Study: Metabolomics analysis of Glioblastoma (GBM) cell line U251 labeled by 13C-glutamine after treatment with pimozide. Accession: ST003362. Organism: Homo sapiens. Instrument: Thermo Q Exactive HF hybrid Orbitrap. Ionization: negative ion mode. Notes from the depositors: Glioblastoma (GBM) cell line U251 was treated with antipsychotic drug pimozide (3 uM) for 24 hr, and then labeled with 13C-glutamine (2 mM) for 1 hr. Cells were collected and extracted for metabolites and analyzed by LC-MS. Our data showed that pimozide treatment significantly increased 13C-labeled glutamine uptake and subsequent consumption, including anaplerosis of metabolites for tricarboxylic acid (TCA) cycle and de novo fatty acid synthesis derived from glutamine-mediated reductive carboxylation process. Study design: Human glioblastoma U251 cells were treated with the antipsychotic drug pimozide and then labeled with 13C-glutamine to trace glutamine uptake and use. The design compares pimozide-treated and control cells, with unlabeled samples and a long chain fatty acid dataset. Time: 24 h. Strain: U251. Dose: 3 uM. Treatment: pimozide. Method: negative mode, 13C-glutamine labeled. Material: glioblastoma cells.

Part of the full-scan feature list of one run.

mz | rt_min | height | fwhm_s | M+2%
269.039 | 1.13 | 4.5e5 | 1 | -
187.861 | 1.13 | 4.4e5 | 4 | -
131.082 | 1.13 | 4.1e5 | 2 | -
381.920 | 1.13 | 2.1e5 | 1 | -
294.824 | 1.13 | 1.8e5 | 1 | -
136.918 | 1.13 | 1.6e6 | 10 | -
136.863 | 1.13 | 1.5e6 | 11 | -
385.901 | 1.13 | 8.5e5 | 8 | -
501.004 | 1.13 | 4.0e5 | 2 | -
189.858 | 1.13 | 2.4e5 | 11 | -
170.871 | 1.13 | 2.0e5 | 1 | -
409.927 | 1.13 | 2.3e5 | 4 | -
387.946 | 1.13 | 7.7e5 | 6 | -
421.063 | 1.13 | 6.8e5 | 3 | -
224.934 | 1.13 | 3.7e5 | 3 | -
197.055 | 1.13 | 1.9e5 | 2 | -
211.031 | 1.14 | 5.1e5 | 4 | -
271.999 | 1.14 | 4.7e5 | 3 | -
229.046 | 1.14 | 3.9e5 | 1 | -
561.917 | 1.14 | 5.4e5 | 2 | -
499.997 | 1.14 | 4.2e5 | 3 | -
437.022 | 1.14 | 3.5e5 | 3 | -
222.842 | 1.14 | 2.2e5 | 5 | -
503.958 | 1.14 | 1.3e6 | 6 | -
443.046 | 1.14 | 6.5e5 | 4 | -
138.860 | 1.14 | 2.2e5 | 1 | -
120.981 | 1.14 | 1.8e5 | 6 | -
622.991 | 1.15 | 1.3e6 | 3 | -
504.942 | 1.15 | 8.2e5 | 8 | -
291.966 | 1.15 | 5.7e5 | 3 | -
152.002 | 1.15 | 4.4e5 | 1 | -
210.954 | 1.15 | 1.9e5 | 2 | -
165.836 | 1.15 | 1.5e6 | 13 | -
156.932 | 1.15 | 2.1e5 | 2 | -
405.054 | 1.15 | 2.1e5 | 1 | -
257.062 | 1.15 | 6.9e5 | 2 | -
351.969 | 1.15 | 4.6e5 | 3 | -
407.883 | 1.16 | 3.5e5 | 4 | -
366.057 | 1.16 | 1.3e6 | 2 | -
226.949 | 1.16 | 5.1e5 | 2 | -
405.885 | 1.16 | 3.8e5 | 2 | -
424.015 | 1.17 | 4.0e5 | 1 | -
196.074 | 1.17 | 3.6e5 | 1 | -
644.988 | 1.18 | 1.7e6 | 2 | -
377.085 | 1.18 | 1.1e6 | 6 | -
445.904 | 1.18 | 4.3e5 | 1 | -
387.898 | 1.18 | 3.6e5 | 1 | -
465.841 | 1.18 | 3.3e5 | 4 | -
704.945 | 1.18 | 3.3e5 | 1 | -
424.976 | 1.18 | 3.2e5 | 1 | -
447.901 | 1.18 | 3.1e5 | 5 | -
460.952 | 1.18 | 2.4e5 | 1 | -
402.010 | 1.18 | 1.2e6 | 3 | -
568.057 | 1.18 | 6.5e5 | 2 | -
138.915 | 1.18 | 5.0e5 | 7 | -
702.947 | 1.18 | 3.9e5 | 2 | -
706.989 | 1.18 | 3.3e5 | 1 | -
379.084 | 1.18 | 3.2e5 | 2 | -
467.885 | 1.18 | 2.8e5 | 3 | -
646.987 | 1.19 | 4.8e5 | 2 | -
459.969 | 1.19 | 2.9e5 | 1 | -
172.900 | 1.19 | 2.0e5 | 6 | -
268.085 | 1.19 | 3.1e5 | 1 | -
283.910 | 1.19 | 3.0e5 | 1 | -
156.878 | 1.19 | 2.8e5 | 1 | -
203.799 | 1.20 | 3.7e5 | 6 | -
281.914 | 1.20 | 3.6e5 | 2 | -
246.915 | 1.20 | 2.8e5 | 5 | -
98.974 | 1.20 | 2.7e5 | 7 | -
175.072 | 1.20 | 5.1e5 | 3 | -
198.918 | 1.20 | 3.8e5 | 5 | -
348.772 | 1.20 | 3.1e5 | 1 | -
276.883 | 1.20 | 2.9e5 | 5 | -
100.961 | 1.20 | 4.5e5 | 2 | -
176.056 | 1.20 | 4.5e5 | 2 | -
334.842 | 1.20 | 3.0e5 | 2 | -
330.753 | 1.20 | 5.8e5 | 5 | -
332.845 | 1.20 | 4.6e5 | 3 | -
444.673 | 1.20 | 4.2e5 | 3 | -
340.736 | 1.20 | 3.4e5 | 1 | -
382.721 | 1.20 | 3.1e5 | 1 | -
404.733 | 1.20 | 2.6e5 | 2 | -
428.057 | 1.20 | 2.6e5 | 1 | -
216.928 | 1.21 | 1.1e6 | 11 | -
198.808 | 1.21 | 8.8e5 | 8 | -
200.805 | 1.21 | 4.5e5 | 6 | -
152.986 | 1.21 | 2.6e5 | 2 | -
283.154 | 1.21 | 2.5e5 | 2 | -
192.033 | 1.21 | 1.5e6 | 3 | -
344.075 | 1.21 | 1.1e6 | 4 | 31
185.022 | 1.21 | 9.6e5 | 3 | -
324.762 | 1.21 | 8.1e5 | 5 | -
274.886 | 1.21 | 8.0e5 | 11 | -
274.839 | 1.21 | 6.6e5 | 6 | -
222.044 | 1.21 | 6.6e5 | 3 | -
194.946 | 1.21 | 6.3e5 | 12 | -
88.988 | 1.21 | 5.5e5 | 10 | -
163.025 | 1.21 | 4.2e5 | 2 | -
160.915 | 1.21 | 3.4e5 | 1 | -
128.892 | 1.21 | 2.7e5 | 1 | -
203.067 | 1.21 | 2.5e5 | 2 | -
388.759 | 1.21 | 7.2e5 | 6 | -
442.676 | 1.21 | 3.9e5 | 2 | -
149.009 | 1.21 | 3.7e5 | 3 | -
368.055 | 1.21 | 3.4e5 | 2 | -
260.088 | 1.21 | 2.8e5 | 2 | -
390.803 | 1.22 | 2.8e5 | 1 | -
446.670 | 1.22 | 2.8e5 | 2 | -
214.836 | 1.22 | 3.5e5 | 5 | -
126.881 | 1.22 | 3.5e5 | 3 | -
384.718 | 1.22 | 6.2e5 | 4 | -
288.816 | 1.22 | 4.1e5 | 3 | -
388.712 | 1.22 | 3.4e5 | 3 | -
400.692 | 1.22 | 3.2e5 | 2 | -
535.035 | 1.22 | 2.7e5 | 1 | -
294.824 | 1.22 | 2.6e5 | 2 | -
196.028 | 1.22 | 8.9e5 | 2 | -
386.715 | 1.22 | 7.3e5 | 4 | -
265.994 | 1.22 | 6.0e5 | 5 | -
342.733 | 1.22 | 5.0e5 | 4 | -
344.730 | 1.22 | 4.2e5 | 4 | -
493.061 | 1.22 | 2.9e5 | 1 | -
121.944 | 1.22 | 2.7e5 | 3 | -
332.058 | 1.23 | 9.4e5 | 2 | -
344.778 | 1.23 | 3.3e5 | 2 | -
402.688 | 1.23 | 2.7e5 | 2 | -
252.857 | 1.23 | 2.4e5 | 4 | -
282.065 | 1.23 | 3.6e5 | 1 | -
296.999 | 1.23 | 3.5e5 | 4 | -
220.871 | 1.23 | 3.4e5 | 4 | -
191.020 | 1.23 | 4.9e5 | 3 | -
445.052 | 1.23 | 4.4e5 | 2 | -
334.055 | 1.23 | 4.3e5 | 2 | -
346.774 | 1.23 | 4.1e5 | 4 | -
224.819 | 1.23 | 3.4e5 | 3 | -
491.064 | 1.23 | 3.4e5 | 2 | -
117.019 | 1.23 | 2.4e5 | 3 | -
90.019 | 1.23 | 2.5e5 | 2 | -
346.727 | 1.23 | 2.3e5 | 2 | -
187.019 | 1.23 | 3.2e5 | 3 | -
87.009 | 1.24 | 5.4e5 | 11 | -
369.976 | 1.24 | 4.5e5 | 2 | -
413.940 | 1.24 | 3.7e5 | 2 | -
228.813 | 1.24 | 2.8e5 | 1 | -
367.914 | 1.24 | 2.6e5 | 1 | -
331.955 | 1.24 | 2.4e5 | 1 | -
111.020 | 1.24 | 9.7e5 | 2 | -
409.899 | 1.24 | 8.2e5 | 2 | -
391.958 | 1.24 | 6.5e5 | 2 | -
119.947 | 1.24 | 6.2e5 | 6 | -
411.896 | 1.24 | 5.4e5 | 2 | -
179.056 | 1.24 | 4.6e5 | 3 | -
329.959 | 1.24 | 4.2e5 | 2 | -
343.091 | 1.24 | 3.3e5 | 1 | -
168.836 | 1.24 | 2.5e5 | 1 | -
128.878 | 1.24 | 2.4e5 | 1 | -
138.971 | 1.24 | 2.1e5 | 3 | -
261.072 | 1.24 | 1.6e6 | 2 | -
252.054 | 1.24 | 6.5e5 | 2 | -
210.991 | 1.24 | 3.1e5 | 1 | -
317.110 | 1.24 | 2.9e5 | 2 | -
130.889 | 1.24 | 2.7e5 | 1 | -
170.871 | 1.24 | 3.4e5 | 3 | -
536.068 | 1.24 | 3.0e5 | 1 | -
467.856 | 1.24 | 2.9e5 | 1 | -
353.937 | 1.25 | 7.8e5 | 2 | -
277.050 | 1.25 | 3.4e5 | 2 | -
218.874 | 1.25 | 3.1e5 | 5 | -
283.078 | 1.25 | 4.1e5 | 1 | -
469.854 | 1.25 | 3.1e5 | 2 | -
309.955 | 1.25 | 2.9e5 | 2 | -
189.088 | 1.25 | 2.8e5 | 2 | -
157.863 | 1.25 | 2.6e5 | 2 | -
471.898 | 1.25 | 2.6e5 | 2 | -
260.062 | 1.25 | 2.5e5 | 2 | -
172.868 | 1.25 | 2.4e5 | 4 | -
404.687 | 1.25 | 2.3e5 | 1 | -
502.632 | 1.25 | 2.4e5 | 2 | -
75.009 | 1.25 | 1.1e6 | 4 | -
205.840 | 1.25 | 6.8e5 | 2 | -
207.837 | 1.25 | 5.7e5 | 3 | -
125.873 | 1.26 | 3.7e5 | 2 | -
127.870 | 1.26 | 2.7e5 | 1 | -
121.029 | 1.26 | 3.1e5 | 17 | -
138.921 | 1.26 | 2.0e5 | 5 | -
291.083 | 1.26 | 4.5e5 | 4 | -
343.995 | 1.26 | 3.1e5 | 2 | -
461.871 | 1.26 | 2.3e5 | 1 | -
515.788 | 1.26 | 2.0e5 | 1 | -
114.056 | 1.27 | 1.4e6 | 3 | -
245.979 | 1.27 | 1.3e6 | 2 | -
343.908 | 1.27 | 3.5e5 | 1 | -
399.056 | 1.27 | 3.1e5 | 1 | -
218.817 | 1.27 | 2.8e5 | 1 | -
357.885 | 1.27 | 2.3e5 | 1 | -
528.942 | 1.27 | 2.0e5 | 1 | -
283.953 | 1.27 | 7.7e5 | 2 | -
339.914 | 1.27 | 4.8e5 | 2 | -
401.914 | 1.27 | 3.6e5 | 2 | -
417.067 | 1.27 | 2.6e5 | 1 | -
457.828 | 1.27 | 2.5e5 | 1 | -
377.048 | 1.27 | 1.9e5 | 1 | -
157.872 | 1.27 | 7.0e5 | 2 | -
119.073 | 1.27 | 6.6e5 | 3 | -
341.912 | 1.27 | 6.3e5 | 2 | -
112.052 | 1.27 | 3.8e5 | 3 | -
530.939 | 1.27 | 3.6e5 | 1 | -
403.911 | 1.27 | 3.1e5 | 1 | -
417.019 | 1.27 | 2.9e5 | 1 | -
425.051 | 1.27 | 2.7e5 | 1 | -
474.979 | 1.27 | 2.2e5 | 1 | -
532.936 | 1.27 | 2.2e5 | 1 | -
365.937 | 1.27 | 2.1e5 | 1 | -
363.894 | 1.27 | 2.0e5 | 1 | -
355.066 | 1.27 | 1.4e6 | 1 | 69
297.108 | 1.27 | 1.4e6 | 1 | -
415.022 | 1.27 | 8.6e5 | 1 | -
413.025 | 1.27 | 8.3e5 | 1 | -
281.956 | 1.27 | 8.1e5 | 1 | -
303.938 | 1.27 | 7.6e5 | 2 | -
472.981 | 1.27 | 5.1e5 | 1 | -
343.956 | 1.27 | 4.2e5 | 1 | -
299.105 | 1.27 | 3.8e5 | 1 | -
470.983 | 1.27 | 3.8e5 | 1 | -
475.025 | 1.27 | 3.5e5 | 1 | -
223.997 | 1.27 | 3.0e5 | 1 | -
220.814 | 1.27 | 2.8e5 | 1 | -
546.092 | 1.27 | 2.6e5 | 1 | -
544.094 | 1.27 | 2.5e5 | 1 | -
228.039 | 1.27 | 2.3e5 | 1 | -
307.932 | 1.27 | 2.3e5 | 1 | -
359.108 | 1.27 | 2.2e5 | 1 | -
145.999 | 1.27 | 2.1e5 | 1 | -
545.057 | 1.27 | 1.9e5 | 1 | -
523.075 | 1.28 | 9.1e5 | 2 | 32
247.976 | 1.28 | 8.8e5 | 2 | -
233.078 | 1.28 | 8.7e5 | 3 | -
305.935 | 1.28 | 7.7e5 | 2 | -
307.979 | 1.28 | 3.8e5 | 2 | -
250.020 | 1.28 | 3.8e5 | 2 | -
285.997 | 1.28 | 3.4e5 | 1 | -
285.950 | 1.28 | 3.0e5 | 1 | -
345.953 | 1.28 | 3.0e5 | 1 | -
533.104 | 1.28 | 2.3e5 | 1 | -
477.022 | 1.28 | 2.0e5 | 1 | -
256.009 | 1.28 | 1.9e5 | 1 | -
183.848 | 1.28 | 1.4e6 | 2 | -
155.874 | 1.28 | 1.0e6 | 2 | -
198.049 | 1.28 | 9.9e5 | 3 | -
359.061 | 1.28 | 2.1e5 | 1 | -
185.845 | 1.28 | 8.6e5 | 2 | -
234.015 | 1.28 | 8.8e5 | 6 | -
185.057 | 1.28 | 3.2e5 | 2 | -
817.085 | 1.28 | 2.6e5 | 2 | -
752.550 | 1.29 | 1.8e5 | 2 | -
271.051 | 1.29 | 7.7e5 | 2 | -
210.991 | 1.29 | 3.2e5 | 4 | -
722.570 | 1.29 | 4.3e5 | 2 | -
219.098 | 1.29 | 5.7e5 | 2 | -
759.126 | 1.30 | 1.8e6 | 2 | 9
182.043 | 1.30 | 1.1e6 | 2 | -
208.084 | 1.30 | 1.1e6 | 2 | -
693.591 | 1.30 | 7.8e5 | 2 | -
196.038 | 1.30 | 5.5e5 | 2 | -
258.038 | 1.30 | 4.2e5 | 2 | -
159.078 | 1.30 | 3.5e5 | 2 | -
241.999 | 1.30 | 3.5e5 | 4 | -
261.025 | 1.30 | 3.5e5 | 4 | -
163.025 | 1.30 | 3.4e5 | 2 | -
658.537 | 1.30 | 3.3e5 | 2 | -
260.088 | 1.30 | 3.2e5 | 2 | -
753.567 | 1.30 | 2.4e5 | 1 | -
696.040 | 1.30 | 2.3e5 | 3 | -
270.057 | 1.30 | 2.1e5 | 2 | -
218.020 | 1.30 | 1.7e6 | 3 | 32
142.051 | 1.30 | 1.5e6 | 2 | -
240.002 | 1.30 | 1.0e6 | 4 | -
116.072 | 1.30 | 1.0e6 | 1 | -
644.030 | 1.30 | 6.9e5 | 3 | 12
636.044 | 1.30 | 6.5e5 | 2 | -
179.056 | 1.30 | 4.0e5 | 3 | -
723.570 | 1.30 | 2.9e5 | 3 | -
280.020 | 1.30 | 2.8e5 | 1 | -
198.036 | 1.30 | 2.5e5 | 1 | -
751.551 | 1.30 | 2.3e5 | 1 | -
633.033 | 1.30 | 2.0e5 | 1 | -
748.017 | 1.30 | 5.3e5 | 3 | -
88.988 | 1.30 | 4.5e5 | 3 | -
701.988 | 1.30 | 3.0e5 | 4 | -
135.971 | 1.30 | 2.5e5 | 2 | -
665.022 | 1.30 | 2.4e5 | 2 | -
723.071 | 1.30 | 2.0e5 | 2 | -
726.033 | 1.30 | 8.1e5 | 3 | -
658.035 | 1.30 | 7.2e5 | 3 | -
636.544 | 1.30 | 2.1e5 | 2 | -
703.987 | 1.30 | 2.1e5 | 1 | -
259.022 | 1.30 | 1.8e5 | 2 | -
657.536 | 1.31 | 5.0e5 | 2 | -
686.517 | 1.31 | 2.0e5 | 1 | -
222.044 | 1.31 | 7.9e5 | 2 | -
147.030 | 1.31 | 3.2e5 | 2 | -
228.010 | 1.31 | 1.8e6 | 2 | 34
657.035 | 1.31 | 1.1e6 | 3 | -
688.534 | 1.31 | 2.6e5 | 2 | -
292.071 | 1.31 | 1.9e5 | 2 | -
249.992 | 1.32 | 7.2e5 | 2 | -
743.972 | 1.32 | 4.3e5 | 4 | 85
237.061 | 1.32 | 4.0e5 | 2 | -
236.012 | 1.32 | 3.3e5 | 5 | -
251.988 | 1.32 | 2.6e5 | 3 | -
714.996 | 1.32 | 2.0e5 | 1 | -
290.010 | 1.32 | 1.8e5 | 1 | -
101.024 | 1.32 | 3.8e5 | 17 | -
299.098 | 1.32 | 2.4e5 | 1 | -
323.028 | 1.32 | 2.0e5 | 2 | -
717.009 | 1.32 | 1.9e5 | 2 | -
291.066 | 1.32 | 7.7e5 | 2 | -
167.989 | 1.32 | 4.0e5 | 2 | -
279.121 | 1.32 | 6.8e5 | 2 | -
200.000 | 1.32 | 1.9e5 | 2 | -
171.043 | 1.32 | 1.5e6 | 2 | -
284.137 | 1.32 | 9.6e5 | 2 | -
189.971 | 1.32 | 6.0e5 | 2 | -
225.986 | 1.32 | 5.0e5 | 5 | -
191.105 | 1.32 | 4.4e5 | 2 | -
290.072 | 1.32 | 2.7e5 | 1 | -
202.072 | 1.32 | 2.6e5 | 2 | -
173.039 | 1.33 | 5.1e5 | 1 | -
181.072 | 1.33 | 3.1e5 | 2 | -
181.966 | 1.33 | 2.5e5 | 4 | -
255.996 | 1.34 | 3.5e5 | 5 | -
157.872 | 1.34 | 3.1e5 | 3 | -
170.902 | 1.34 | 2.9e5 | 4 | -
125.873 | 1.34 | 2.6e5 | 4 | -
297.960 | 1.34 | 2.4e5 | 2 | -
299.957 | 1.34 | 1.8e5 | 3 | -
119.947 | 1.34 | 3.0e5 | 4 | -
127.870 | 1.34 | 1.9e5 | 2 | -
275.053 | 1.34 | 7.7e5 | 3 | -
296.999 | 1.34 | 2.6e5 | 4 | -
216.881 | 1.34 | 2.1e5 | 3 | -
203.799 | 1.34 | 2.0e5 | 2 | -
231.003 | 1.35 | 8.6e5 | 4 | -
250.860 | 1.35 | 3.1e5 | 3 | -
160.915 | 1.35 | 2.5e5 | 3 | -
330.753 | 1.35 | 2.4e5 | 2 | -
226.816 | 1.35 | 2.3e5 | 2 | -
325.947 | 1.35 | 2.3e5 | 3 | -
272.842 | 1.35 | 7.8e5 | 3 | -
212.839 | 1.35 | 6.8e5 | 3 | -
207.836 | 1.35 | 6.7e5 | 2 | -
328.756 | 1.35 | 5.0e5 | 2 | -
332.798 | 1.35 | 2.9e5 | 2 | -
220.871 | 1.35 | 2.8e5 | 3 | -
233.000 | 1.35 | 2.7e5 | 4 | -
277.050 | 1.35 | 2.6e5 | 2 | -
332.845 | 1.35 | 2.2e5 | 2 | -
162.912 | 1.35 | 1.9e5 | 2 | -
286.819 | 1.35 | 1.8e5 | 2 | -
193.815 | 1.35 | 8.8e5 | 2 | -
170.944 | 1.35 | 3.1e5 | 4 | -
127.001 | 1.35 | 2.7e5 | 3 | -
286.771 | 1.35 | 3.8e5 | 3 | -
265.995 | 1.35 | 2.7e5 | 3 | -
342.733 | 1.35 | 2.4e5 | 2 | -
190.928 | 1.35 | 2.2e5 | 3 | -
209.834 | 1.35 | 2.1e5 | 1 | -
208.845 | 1.36 | 1.1e6 | 3 | -
205.840 | 1.36 | 6.5e5 | 3 | -
326.759 | 1.36 | 6.3e5 | 3 | -
284.774 | 1.36 | 5.4e5 | 3 | -
328.804 | 1.36 | 4.7e5 | 3 | -
324.762 | 1.36 | 3.9e5 | 2 | -
282.049 | 1.36 | 2.9e5 | 2 | -
388.759 | 1.36 | 2.8e5 | 2 | -
118.931 | 1.36 | 2.6e5 | 4 | -
228.902 | 1.36 | 2.4e5 | 3 | -
246.073 | 1.36 | 2.2e5 | 2 | -
270.797 | 1.36 | 1.6e6 | 3 | -
266.803 | 1.36 | 1.5e6 | 3 | -
210.842 | 1.36 | 1.4e6 | 3 | -
214.884 | 1.36 | 1.2e6 | 4 | -
270.845 | 1.36 | 8.7e5 | 3 | -
330.801 | 1.36 | 6.1e5 | 3 | -
272.794 | 1.36 | 5.3e5 | 3 | -
225.061 | 1.36 | 5.2e5 | 25 | -
282.777 | 1.36 | 3.9e5 | 3 | -
274.886 | 1.36 | 3.5e5 | 3 | -
278.829 | 1.36 | 3.1e5 | 3 | -
248.863 | 1.36 | 3.1e5 | 3 | -
157.863 | 1.36 | 3.0e5 | 4 | -
271.021 | 1.36 | 2.8e5 | 4 | -
274.839 | 1.36 | 2.8e5 | 3 | -
384.717 | 1.36 | 2.6e5 | 2 | -
386.715 | 1.36 | 2.4e5 | 2 | -
180.900 | 1.36 | 2.4e5 | 3 | -
236.866 | 1.36 | 2.4e5 | 2 | -
168.858 | 1.36 | 2.1e5 | 2 | -
214.836 | 1.36 | 2.0e5 | 2 | -
238.931 | 1.36 | 1.9e5 | 3 | -
